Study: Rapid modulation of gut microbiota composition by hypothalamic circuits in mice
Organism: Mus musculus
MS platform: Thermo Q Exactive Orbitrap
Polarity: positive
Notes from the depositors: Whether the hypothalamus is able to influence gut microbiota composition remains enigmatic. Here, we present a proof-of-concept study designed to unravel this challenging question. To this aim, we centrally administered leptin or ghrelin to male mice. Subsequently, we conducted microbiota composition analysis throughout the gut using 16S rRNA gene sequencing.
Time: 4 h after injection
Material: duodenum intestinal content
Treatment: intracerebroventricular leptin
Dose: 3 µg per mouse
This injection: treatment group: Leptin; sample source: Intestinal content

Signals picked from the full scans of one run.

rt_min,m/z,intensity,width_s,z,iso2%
16.78,199.9752,1.0e5,23,-,-
16.78,290.1820,7.2e4,13,-,-
16.78,80.9479,7.0e4,16,-,-
16.78,292.2016,6.5e4,19,-,-
16.78,192.9444,6.4e4,13,-,-
16.78,285.6656,6.0e4,13,-,-
16.78,298.1505,5.5e4,13,-,-
16.78,424.7398,4.4e4,16,-,-
16.78,354.3363,4.3e4,653,-,-
16.78,242.1495,3.9e4,13,-,-
16.83,333.1928,6.8e4,23,-,-
16.83,186.1237,5.6e4,23,-,-
16.83,592.3064,4.1e4,16,-,-
16.89,79.9898,6.7e5,90,-,-
16.89,214.6469,5.9e5,16,2,-
16.89,570.3244,5.4e5,19,1,-
16.89,242.6417,2.9e5,16,2,-
16.89,333.2130,2.7e5,13,-,-
16.89,414.2452,6.9e4,29,-,-
16.89,373.2188,6.9e4,19,-,-
16.89,459.2917,5.3e4,13,-,-
16.89,343.2336,4.6e4,13,-,-
16.94,357.2492,1.0e6,19,1,-
16.94,136.0481,5.5e5,161,-,-
16.94,191.0766,2.7e5,16,-,-
16.94,169.0945,2.6e5,16,-,-
16.94,137.1035,2.4e5,16,-,-
16.94,187.1804,1.8e5,13,-,-
16.94,148.1099,1.7e5,10,-,-
16.94,146.1652,1.6e5,68,-,-
16.94,247.0373,1.5e5,16,-,-
16.94,343.2085,1.4e5,19,-,-
16.94,289.1867,1.3e5,13,-,-
16.94,154.1236,1.1e5,13,-,-
16.94,330.1786,7.7e4,13,-,-
16.94,167.0815,5.9e4,16,-,-
16.94,269.0192,5.8e4,19,-,-
16.94,342.1766,4.0e4,13,-,-
16.94,484.2757,3.8e4,13,-,-
16.94,276.0539,3.5e4,23,-,-
16.99,232.1654,4.9e5,13,-,-
16.99,216.2069,4.6e5,13,-,-
16.99,272.1714,2.1e5,13,-,-
16.99,462.2668,1.4e5,16,-,-
16.99,276.1914,1.4e5,13,-,-
16.99,315.2004,1.0e5,13,-,-
16.99,386.2393,8.7e4,13,-,-
16.99,209.1031,8.3e4,16,-,-
16.99,152.0220,7.1e4,106,-,-
16.99,183.1128,6.3e4,16,-,-
16.99,264.0275,5.9e4,19,-,-
16.99,347.2034,5.7e4,13,-,-
16.99,438.2344,5.2e4,13,-,-
16.99,237.0087,4.5e4,19,-,-
16.99,271.1398,4.1e4,13,-,-
17.04,323.1690,8.9e4,13,-,-
17.10,185.1284,1.3e6,19,2,-
17.10,369.2493,4.9e5,19,1,-
17.10,66.0340,2.2e5,113,-,-
17.10,310.1757,8.1e4,16,-,-
17.10,268.1629,6.3e4,13,-,-
17.10,361.2187,4.8e4,13,-,-
17.10,346.2079,3.8e4,32,-,-
17.10,352.2954,3.6e4,335,-,-
17.10,430.2406,3.3e4,13,-,-
17.10,132.0967,3.1e4,42,-,-
17.10,286.0094,3.1e4,16,-,-
17.15,246.1810,1.2e6,19,1,-
17.15,123.5942,3.6e5,16,-,-
17.15,83.0403,1.5e5,29,-,-
17.15,205.1546,1.3e5,16,-,-
17.15,249.0955,6.9e4,13,-,-
17.15,114.0339,6.4e4,113,-,-
17.15,81.0254,4.8e4,106,-,-
17.15,506.3007,4.3e4,13,-,-
17.21,76.0393,6.7e5,19,-,-
17.21,257.1241,6.5e5,16,1,-
17.21,475.2408,1.6e5,16,-,-
17.21,290.1819,1.5e5,16,-,-
17.21,279.1060,1.4e5,16,-,-
17.21,241.1292,1.1e5,16,-,-
17.21,288.6658,4.2e4,35,-,-
17.26,74.0601,5.8e5,26,-,-
17.26,227.1249,4.1e5,100,-,-
17.26,329.1927,1.4e5,16,-,-
17.26,319.1972,9.6e4,13,-,-
17.32,137.0458,7.8e5,52,-,-
17.32,141.1134,6.3e5,58,-,-
17.32,260.1966,5.9e5,13,1,-
17.32,84.0574,4.2e5,77,-,-
17.32,61.0399,2.8e5,52,-,-
17.32,206.0552,2.0e5,97,-,-
17.32,115.0865,1.7e5,23,-,-
17.32,187.1440,1.4e5,16,-,-
17.32,177.0610,9.9e4,13,-,-
17.32,345.2127,8.2e4,19,-,-
17.32,114.0997,5.6e4,68,-,-
17.32,233.0217,5.3e4,13,-,-
17.32,155.0793,4.9e4,13,-,-
17.32,597.8532,3.4e4,39,2,-
17.32,182.1386,3.1e4,16,-,-
17.37,338.1818,3.2e5,16,-,-
17.37,317.1928,3.0e5,13,-,-
17.37,129.1022,2.6e5,16,-,-
17.37,246.1558,1.2e5,13,-,-
17.37,244.1652,9.1e4,13,-,-
17.37,81.0416,7.3e4,16,-,-
17.37,491.2465,6.8e4,13,-,-
17.37,178.1226,6.0e4,663,-,-
17.37,291.0325,4.3e4,116,-,-
17.37,145.0971,3.9e4,23,-,-
17.37,190.1073,3.4e4,94,-,-
17.42,262.1758,8.1e4,13,-,-
17.42,95.0636,3.4e4,52,-,-
17.48,132.0988,4.4e4,39,-,-
17.53,428.7841,7.2e4,16,2,-
17.58,76.0393,6.0e5,26,-,-
17.58,227.1138,1.3e5,16,-,-
17.58,310.1757,1.0e5,13,-,-
17.58,216.2069,8.7e4,13,-,-
17.58,306.1168,5.2e4,16,-,-
17.58,96.0574,4.6e4,42,-,-
17.58,244.1290,3.2e4,13,-,-
17.64,284.1350,1.6e5,19,-,-
17.64,218.1496,7.1e4,13,-,-
17.69,288.2278,5.9e5,16,1,-
17.69,102.0913,3.2e5,29,-,-
17.69,144.6177,1.9e5,16,-,-
17.69,114.0624,1.8e5,100,-,-
17.69,114.0629,1.8e5,39,-,-
17.69,243.1085,1.7e5,23,-,-
17.69,213.6391,1.2e5,16,-,-
17.69,347.2033,6.5e4,13,-,-
17.69,260.1714,6.1e4,13,-,-
17.69,164.9205,3.8e4,190,-,-
17.69,301.1866,3.7e4,13,-,-
17.69,124.0428,3.2e4,68,-,-
17.74,144.9821,1.2e6,71,-,-
17.74,88.0757,1.0e6,280,-,-
17.74,213.0981,7.1e5,13,-,-
17.74,137.0458,7.0e5,26,-,-
17.74,61.0399,2.6e5,16,-,-
17.74,270.1194,2.3e5,16,-,-
17.74,110.0600,9.3e4,164,-,-
17.74,235.0800,7.9e4,16,-,-
17.74,292.1012,6.7e4,16,-,-
17.74,278.1278,3.6e4,26,-,-
17.74,170.1287,3.5e4,26,-,-
17.80,83.0578,3.1e5,39,-,-
17.80,289.1867,1.7e5,16,-,-
17.80,142.9386,6.4e4,196,-,-
17.80,333.1874,5.0e4,29,-,-
17.80,377.2138,4.6e4,13,-,-
17.80,311.1685,4.0e4,13,-,-
17.80,265.0903,3.3e4,19,-,-
17.91,331.1970,5.6e4,16,-,-
17.91,95.0635,3.1e4,39,-,-
17.96,246.1558,8.7e5,16,1,-
17.96,72.0808,2.9e5,16,-,-
17.96,513.3086,6.3e4,16,-,-
18.01,151.6255,6.5e5,16,2,-
18.01,173.1648,3.2e5,16,-,-
18.01,102.0914,3.2e5,81,1,-
18.01,167.1178,2.2e5,19,-,-
18.01,319.1971,1.1e5,16,-,-
18.01,302.2435,3.3e4,13,-,-
18.01,81.0648,3.2e4,29,-,-
18.07,287.2438,1.7e5,16,-,-
18.07,144.1257,4.8e4,10,-,-
18.07,81.0257,4.5e4,64,-,-
18.07,169.0972,4.0e4,193,-,-
18.12,276.1663,1.3e6,13,1,-
18.12,349.2077,2.7e5,16,-,-
18.12,298.1482,1.2e5,13,-,-
18.12,275.1711,9.2e4,19,-,-
18.12,371.1896,7.9e4,16,-,-
18.12,257.1242,6.3e4,13,-,-
18.17,291.1845,8.0e5,16,1,4
18.17,232.1402,1.8e5,16,-,-
18.23,104.0706,1.2e6,35,-,-
18.23,122.0843,7.9e5,16,-,-
18.23,170.1651,6.1e5,16,1,-
18.23,202.1913,5.8e5,13,-,-
18.23,91.0583,3.9e5,58,1,-
18.23,72.0809,3.7e5,45,-,-
18.23,86.0964,2.9e5,383,-,-
18.23,61.0399,2.8e5,48,-,-
18.23,94.0621,2.4e5,64,-,-
18.23,305.1815,1.8e5,13,-,-
18.23,199.1428,1.5e5,13,-,-
18.23,83.0404,1.4e5,58,-,-
18.23,97.0396,7.5e4,843,-,-
18.23,150.0766,7.1e4,19,-,-
18.23,87.0441,6.6e4,42,-,-
18.23,327.1636,6.1e4,26,-,-
18.23,114.0339,6.0e4,64,-,-
18.23,134.1061,3.8e4,299,-,-
18.28,130.1590,1.2e6,26,-,-
18.28,218.1498,8.3e5,13,1,-
18.28,137.0458,7.0e5,35,-,-
18.28,79.9898,5.8e5,42,-,-
18.28,136.0618,2.9e5,142,1,-
18.28,240.1316,1.5e5,13,-,-
18.28,96.0574,4.0e4,68,-,-
18.28,345.0775,3.6e4,45,-,-
18.28,347.2031,3.5e4,16,-,-
18.33,185.1649,8.4e4,16,-,-
18.39,289.1615,8.1e4,13,-,-
18.44,248.1602,1.2e6,16,1,-
18.44,141.1134,5.5e5,19,-,-
18.44,270.1421,2.3e5,13,-,-
18.44,139.0974,1.4e5,19,-,-
18.44,303.1771,9.3e4,13,-,-
18.44,363.1982,7.3e4,13,-,-
18.44,292.1239,5.1e4,13,-,-
18.50,161.1284,8.8e5,13,-,-
18.50,144.1019,1.4e5,19,-,-
18.50,122.0712,5.8e4,16,-,-
18.50,132.1068,4.9e4,19,-,-
18.55,204.1343,1.7e5,13,-,-
18.55,226.1174,4.2e4,48,-,-
18.60,104.0706,1.0e6,16,1,-
18.60,122.0844,6.8e5,42,-,-
18.60,262.1509,6.4e5,13,1,-
18.60,246.1559,1.5e5,16,-,-
18.60,70.0653,9.9e4,148,-,-
18.60,284.1327,8.8e4,13,-,-
18.60,77.0427,3.6e4,126,-,-
18.76,62.0603,3.3e5,64,-,-
18.76,202.1914,1.7e5,16,-,-
18.76,218.1498,1.6e5,16,-,-
18.76,261.1556,1.1e5,13,-,-
18.76,121.0819,3.2e4,187,-,-
18.82,123.0553,1.1e6,203,-,-
18.82,150.0584,1.1e6,138,-,-
18.82,137.0458,6.9e5,19,-,-
18.82,61.0399,2.8e5,16,-,-
18.82,156.0721,2.7e5,171,-,-
18.82,206.1519,2.0e5,16,2,-
18.82,114.0623,1.6e5,52,-,-
18.82,275.1711,1.0e5,16,-,-
18.82,110.0601,1.0e5,45,-,-
18.82,79.0431,5.6e4,132,-,-
18.82,152.0541,4.9e4,148,-,-
18.82,142.0863,3.4e4,380,-,-
18.82,121.0841,3.2e4,142,-,-
18.87,88.0757,1.2e6,106,-,-
18.87,141.1135,5.9e5,39,-,-
18.87,60.0811,2.2e5,129,1,-
18.87,175.1441,1.2e5,16,-,-
18.87,246.1809,7.0e4,13,-,-
18.87,204.1230,4.6e4,35,-,-
18.87,158.1176,4.4e4,58,-,-
18.87,230.2113,3.9e4,396,-,-
18.87,113.1073,3.5e4,261,-,-
18.87,75.0634,3.4e4,251,-,-
18.93,234.1447,3.2e5,16,-,-
18.93,349.1828,5.4e4,13,-,-
18.93,114.0348,3.2e4,55,-,-
18.98,256.1266,8.2e4,16,-,-
18.98,130.1339,7.2e4,13,-,-
18.98,170.1288,5.4e4,23,-,-
19.03,126.1024,1.1e5,13,-,-
19.03,153.1022,4.1e4,84,-,-
19.03,141.9833,3.3e4,196,-,-
19.09,156.1495,9.5e4,16,-,-
19.14,83.0580,2.8e5,42,-,-
19.14,183.9651,4.4e4,74,-,-
19.19,74.0601,7.4e5,68,-,-
19.19,137.0458,6.8e5,19,-,-
19.19,72.0809,2.6e5,29,-,-
19.19,173.0784,2.5e5,589,-,-
19.19,66.0340,2.0e5,35,-,-
19.19,165.9255,9.5e4,96,-,-
19.19,109.0761,9.2e4,19,-,-
19.19,156.1132,6.5e4,13,-,-
19.19,140.1069,3.4e4,351,-,-
19.25,192.9763,5.1e4,19,-,-
19.25,132.1070,3.7e4,58,-,-
19.25,194.9752,3.3e4,13,-,-
19.30,83.0580,2.6e5,26,-,-
19.30,190.9793,7.6e4,23,-,-
19.30,395.7152,3.7e4,35,-,-
19.36,83.0398,1.3e5,58,-,-
19.36,142.9481,1.1e5,200,-,-
19.36,117.1386,8.6e4,23,-,-
19.36,208.9183,7.9e4,93,-,-
19.36,82.0527,5.1e4,74,-,-
19.36,218.9810,3.1e4,122,-,-
19.41,141.1135,5.4e5,45,-,-
19.41,61.0399,3.0e5,119,-,-
19.41,60.0811,2.1e5,32,-,-
19.41,81.0424,1.1e5,64,-,-
19.41,144.1496,5.8e4,13,-,-
19.41,143.1543,4.8e4,16,-,-
19.41,96.0574,3.7e4,80,-,-
19.41,243.9414,3.3e4,100,-,-
19.46,104.0706,6.7e5,109,-,-
19.46,171.1491,5.0e5,470,-,-
19.46,102.0914,2.9e5,23,-,-
19.46,117.1022,3.8e4,312,-,-
19.52,61.0287,1.4e5,479,-,-
19.52,114.0623,1.4e5,71,-,-
19.52,110.0600,1.1e5,19,-,-
19.52,132.0967,3.5e4,80,-,-
19.52,132.9872,3.4e4,113,-,-
19.52,128.1433,3.3e4,318,-,-
19.57,144.9822,1.3e6,135,-,-
19.57,76.0394,1.1e6,42,-,-
19.57,122.0844,5.5e5,109,-,-
19.57,192.9445,2.3e5,96,-,-
19.57,161.1648,1.5e5,19,-,-
19.57,277.9218,5.8e4,96,-,-
19.57,250.9029,4.7e4,71,-,-
19.57,215.9796,3.7e4,113,-,-
19.57,246.1809,3.6e4,13,-,-
19.57,167.9224,3.4e4,93,-,-
19.57,230.9149,3.1e4,122,-,-
19.62,75.0553,5.8e4,547,-,-
19.68,115.0699,5.7e5,19,-,-
19.68,81.0648,3.4e4,29,-,-
19.73,83.0578,3.3e5,32,-,-
19.78,90.9766,1.5e5,570,-,-
19.78,158.9641,9.0e4,116,-,-
19.78,240.9436,3.6e4,106,-,-
19.78,95.0573,3.1e4,51,-,-
19.84,102.0914,3.1e5,22,-,-
19.84,131.1292,1.1e5,13,-,-
19.84,133.0317,7.4e4,174,-,-
19.84,103.0865,5.2e4,537,-,-
19.84,227.9255,4.3e4,96,-,-
19.89,60.0811,2.1e5,16,-,-
19.89,96.9218,3.2e4,93,-,-
19.94,104.1070,1.5e6,13,-,-
19.94,132.0768,1.1e6,13,-,-
19.94,80.9480,1.2e5,200,-,-
19.94,204.1230,7.9e4,16,-,-
19.94,160.1332,7.7e4,13,-,-
19.94,161.1284,6.5e4,22,-,-
19.94,181.8994,4.2e4,96,-,-
19.94,138.0549,3.4e4,286,-,-
19.94,293.8956,3.1e4,84,-,-
20.00,137.0458,6.8e5,96,-,-
20.00,82.9449,5.1e4,100,-,-
20.05,114.0623,1.4e5,100,-,-
20.05,113.0840,9.3e4,19,-,-
20.05,136.0870,6.2e4,19,-,-
20.05,134.0689,5.6e4,19,-,-
20.10,188.1757,1.5e6,19,1,-
20.16,141.1134,4.9e5,16,-,-
20.16,123.0854,1.9e5,689,-,-
20.16,200.1506,7.8e4,16,-,-
20.16,130.1226,5.8e4,647,-,-
20.21,110.0600,1.0e5,26,-,-
20.21,123.0916,3.1e4,499,-,-
20.32,196.0038,4.1e4,29,-,-
20.37,130.1591,1.4e6,125,1,-
20.37,88.0757,1.2e6,32,-,-
20.37,74.0601,7.9e5,71,-,-
20.37,84.0574,3.9e5,83,-,-
20.37,69.0449,2.0e5,576,-,-
20.37,181.9882,1.5e5,29,-,-
20.37,147.1492,4.4e4,16,-,-
20.43,141.1134,5.9e5,29,-,-
20.43,194.1176,2.0e5,874,-,-
20.43,159.1491,1.8e5,19,-,-
20.43,83.0805,1.3e5,100,-,-
20.43,142.1226,9.6e4,318,-,-
20.43,238.0991,6.9e4,380,-,-
20.43,174.1600,3.7e4,19,-,-
20.43,166.1226,3.1e4,77,-,-
20.48,208.0393,5.1e5,39,1,-
20.48,193.9736,3.7e5,42,-,-
20.48,83.0582,3.4e5,68,-,-
20.48,184.0029,3.2e5,48,-,-
20.48,102.0913,3.0e5,48,-,-
20.48,62.0603,3.0e5,55,-,-
20.48,60.0811,2.3e5,267,-,-
20.48,151.0964,2.2e5,528,-,-
20.48,96.0443,1.8e5,537,-,-
20.48,114.0913,1.8e5,656,-,-
20.48,268.9803,1.0e5,61,-,-
20.48,251.9901,8.6e4,45,-,-
20.48,156.1383,7.5e4,473,-,-
20.48,171.0056,6.4e4,42,-,-
20.48,142.0975,6.3e4,23,-,-
20.48,244.0351,4.9e4,48,-,-
20.48,84.0663,4.7e4,13,-,-
20.48,255.9439,4.3e4,26,-,-
20.48,222.9984,4.1e4,48,-,-
20.48,329.9328,3.6e4,48,-,-
20.48,202.1438,3.4e4,154,-,-
20.48,198.0104,3.3e4,45,-,-
20.53,181.0283,7.6e5,39,1,-
20.53,225.0293,4.2e5,45,-,-
20.53,125.9859,2.4e5,42,-,-
20.53,227.0337,1.4e5,39,-,-
20.53,186.0186,1.2e5,45,-,-
20.53,210.9637,1.2e5,48,-,-
20.53,296.9704,8.3e4,32,-,-
